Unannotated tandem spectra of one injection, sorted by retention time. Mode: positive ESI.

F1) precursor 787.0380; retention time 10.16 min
184.0735 ... 0.24
190.9009 ... 0.07
284.8148 ... 0.06
337.1084 ... 0.08
785.5374 ... 0.13
787.0391 ... 1.00

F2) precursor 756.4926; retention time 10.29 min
184.0732 ... 0.05
190.9022 ... 0.05
733.4830 ... 0.06
733.9885 ... 0.06
756.4891 ... 1.00

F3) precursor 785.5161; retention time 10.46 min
87.0448 ... 0.09
184.0728 ... 0.16
190.8993 ... 0.05
284.8110 ... 0.06
475.2954 ... 0.05
762.5102 ... 0.05
785.5095 ... 1.00

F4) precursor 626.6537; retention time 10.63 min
541.0096 ... 0.12
542.0093 ... 0.05
559.0234 ... 0.06
622.0264 ... 0.04
623.0309 ... 1.00
624.0341 ... 0.60
625.0369 ... 0.07

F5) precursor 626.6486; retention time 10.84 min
190.9024 ... 0.05
540.0035 ... 0.05
541.0043 ... 0.14
559.0244 ... 0.05
622.0300 ... 0.05
623.0320 ... 1.00
624.0345 ... 0.63
625.0374 ... 0.09

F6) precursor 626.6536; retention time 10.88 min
190.9010 ... 0.09
478.9911 ... 0.06
540.0066 ... 0.05
541.0073 ... 0.15
542.0099 ... 0.05
559.0223 ... 0.05
560.0232 ... 0.05
622.0272 ... 0.04
623.0314 ... 1.00
624.0325 ... 0.60
625.0353 ... 0.07

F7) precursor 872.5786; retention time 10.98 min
87.0418 ... 0.03
190.9006 ... 0.10
365.1497 ... 0.03
475.2825 ... 0.03
533.3297 ... 0.03
591.3722 ... 0.03
707.4470 ... 0.03
765.4966 ... 0.04
870.0964 ... 0.04
872.5756 ... 1.00

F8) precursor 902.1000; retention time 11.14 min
190.8993 ... 0.05
284.8123 ... 0.04
337.1032 ... 0.03
417.2430 ... 0.03
475.2906 ... 0.04
591.3733 ... 0.02
649.4091 ... 0.03
765.4848 ... 0.03
879.0649 ... 0.02
899.1101 ... 0.02
899.6362 ... 0.03
902.1004 ... 1.00

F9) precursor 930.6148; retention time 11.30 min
87.0445 ... 0.03
90.9749 ... 0.02
99.0806 ... 0.03
115.0796 ... 0.02
200.1217 ... 0.03
337.1052 ... 0.03
359.2055 ... 0.02
417.2434 ... 0.02
475.2869 ... 0.04
533.3336 ... 0.04
591.3615 ... 0.02
707.4387 ... 0.02
708.4655 ... 0.02
823.5342 ... 0.02
824.5480 ... 0.04
928.1456 ... 0.04
928.6342 ... 0.03
930.6199 ... 1.00

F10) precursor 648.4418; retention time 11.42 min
135.0019 ... 0.03
158.9666 ... 0.04
337.1049 ... 0.42
338.1108 ... 0.05
389.2518 ... 0.05
438.2712 ... 0.04
447.2907 ... 0.04
632.0797 ... 0.05
648.4415 ... 1.00

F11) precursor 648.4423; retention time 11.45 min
337.1060 ... 0.38
338.1066 ... 0.03
438.2875 ... 0.06
510.3270 ... 0.03
632.4165 ... 0.06
648.4412 ... 1.00

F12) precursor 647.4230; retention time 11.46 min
226.9493 ... 0.06
337.1035 ... 0.58
338.1071 ... 0.06
380.2394 ... 0.09
423.2635 ... 0.08
447.2888 ... 0.08
533.3288 ... 0.06
632.7511 ... 0.07
647.4233 ... 1.00

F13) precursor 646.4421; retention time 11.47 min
135.0023 ... 0.32
184.8903 ... 0.50
337.1036 ... 1.00
351.2342 ... 0.34
438.2897 ... 0.72
447.2972 ... 0.43
475.2888 ... 0.43
505.3302 ... 0.54
525.3495 ... 0.38
632.0892 ... 0.37
632.4215 ... 0.37

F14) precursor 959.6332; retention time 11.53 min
87.0449 ... 0.05
190.8969 ... 0.05
337.1065 ... 0.05
649.4133 ... 0.05
707.4447 ... 0.06
957.6660 ... 0.11
959.6327 ... 1.00

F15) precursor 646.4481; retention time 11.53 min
135.0018 ... 0.27
337.1036 ... 1.00
438.7843 ... 0.20
632.4278 ... 0.20

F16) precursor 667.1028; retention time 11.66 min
134.9984 ... 0.06
158.9652 ... 0.06
226.9508 ... 0.07
651.4366 ... 0.17
651.7819 ... 0.05
667.1002 ... 1.00

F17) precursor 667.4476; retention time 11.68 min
226.9518 ... 0.03
284.8140 ... 0.03
371.2390 ... 0.03
447.2934 ... 0.04
475.2873 ... 0.05
510.3380 ... 0.04
649.4235 ... 0.03
651.4344 ... 0.06
651.7766 ... 0.08
652.1001 ... 0.05
667.4478 ... 1.00

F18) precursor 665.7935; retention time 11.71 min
132.9862 ... 0.78
158.9645 ... 1.00
359.2007 ... 0.49
365.2233 ... 0.60
365.7209 ... 0.59
409.2705 ... 0.54
423.2661 ... 0.75
447.2912 ... 0.58
475.2897 ... 0.49
533.3339 ... 0.69
649.4164 ... 0.75
651.4384 ... 0.50
651.7680 ... 0.73
652.1064 ... 0.50
652.4371 ... 0.57
663.4587 ... 0.46

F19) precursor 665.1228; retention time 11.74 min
135.0007 ... 0.48
136.0629 ... 0.73
158.9627 ... 1.00
192.9895 ... 0.44
351.2220 ... 0.55
359.2014 ... 0.71
467.3097 ... 0.58
496.3141 ... 0.53
652.1043 ... 0.45
663.4893 ... 0.53

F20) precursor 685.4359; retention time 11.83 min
685.2716 ... 0.01
685.4354 ... 1.00

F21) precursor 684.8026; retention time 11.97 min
87.0430 ... 0.65
380.7466 ... 0.59
417.2411 ... 0.76
423.2581 ... 0.59
510.3311 ... 0.56
533.3289 ... 0.87
559.5186 ... 0.63
649.4087 ... 0.60
670.7896 ... 0.58
671.1194 ... 1.00
671.4673 ... 0.67

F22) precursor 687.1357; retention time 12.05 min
380.2432 ... 0.03
409.2629 ... 0.04
452.2891 ... 0.04
685.4351 ... 0.20
687.1348 ... 1.00

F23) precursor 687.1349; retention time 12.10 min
117.0900 ... 0.05
337.0987 ... 0.04
438.2870 ... 0.11
685.4342 ... 0.22
687.1344 ... 1.00

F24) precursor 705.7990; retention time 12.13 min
337.1000 ... 0.04
365.1368 ... 0.08
417.2378 ... 0.05
452.2935 ... 0.06
690.1311 ... 0.05
690.7863 ... 0.05
705.7988 ... 1.00

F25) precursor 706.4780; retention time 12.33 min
135.0028 ... 0.08
337.1097 ... 0.06
365.1300 ... 0.17
706.4800 ... 1.00

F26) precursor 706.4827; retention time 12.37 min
90.9761 ... 0.04
337.1025 ... 0.06
365.1361 ... 0.13
409.2670 ... 0.04
706.4791 ... 1.00

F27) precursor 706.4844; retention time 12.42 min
90.9774 ... 0.05
132.9882 ... 0.05
203.0419 ... 0.05
337.1014 ... 0.06
365.1285 ... 0.08
380.2449 ... 0.05
563.3724 ... 0.04
706.4822 ... 1.00

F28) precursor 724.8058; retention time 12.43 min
649.4126 ... 0.07
682.9365 ... 0.05
685.4405 ... 0.08
686.4464 ... 0.05
706.1463 ... 0.07
709.8050 ... 0.09
724.8124 ... 1.00

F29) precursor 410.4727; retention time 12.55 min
408.4583 ... 0.05
410.4721 ... 1.00

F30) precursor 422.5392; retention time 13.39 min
112.9896 ... 0.19
131.0005 ... 1.00
149.0120 ... 0.98
167.0222 ... 0.55
226.8951 ... 0.16
252.9071 ... 0.22
371.9686 ... 0.13

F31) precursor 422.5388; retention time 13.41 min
112.9906 ... 0.33
131.0000 ... 0.78
149.0113 ... 1.00
167.0199 ... 0.50
351.9658 ... 0.10
393.9719 ... 0.16

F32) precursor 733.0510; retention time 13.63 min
115.0361 ... 0.21
130.9971 ... 0.17
149.0121 ... 0.46
377.0160 ... 0.41
386.0208 ... 0.11
622.0302 ... 1.00
623.0446 ... 0.19
644.0109 ... 0.74

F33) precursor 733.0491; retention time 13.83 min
115.0368 ... 0.18
131.0027 ... 0.33
149.0108 ... 0.43
223.0514 ... 0.11
377.0183 ... 0.21
602.0221 ... 0.15
622.0321 ... 1.00
623.0285 ... 0.18
644.0128 ... 0.88
645.0090 ... 0.11

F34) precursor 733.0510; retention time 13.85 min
115.0358 ... 0.19
131.0005 ... 0.20
149.0114 ... 0.24
377.0161 ... 0.64
602.0266 ... 0.16
622.0244 ... 0.97
623.0184 ... 0.17
644.0131 ... 1.00

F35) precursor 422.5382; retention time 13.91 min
58.9627 ... 0.23
131.0013 ... 1.00
149.0116 ... 0.93
167.0206 ... 0.41

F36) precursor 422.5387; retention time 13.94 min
130.9999 ... 0.49
149.0095 ... 1.00
167.0191 ... 0.21
289.9449 ... 0.15

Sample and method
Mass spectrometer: maXis
Method: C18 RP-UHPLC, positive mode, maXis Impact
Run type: blank
Title: GFOP - Food - Plate3 fermentedLQ
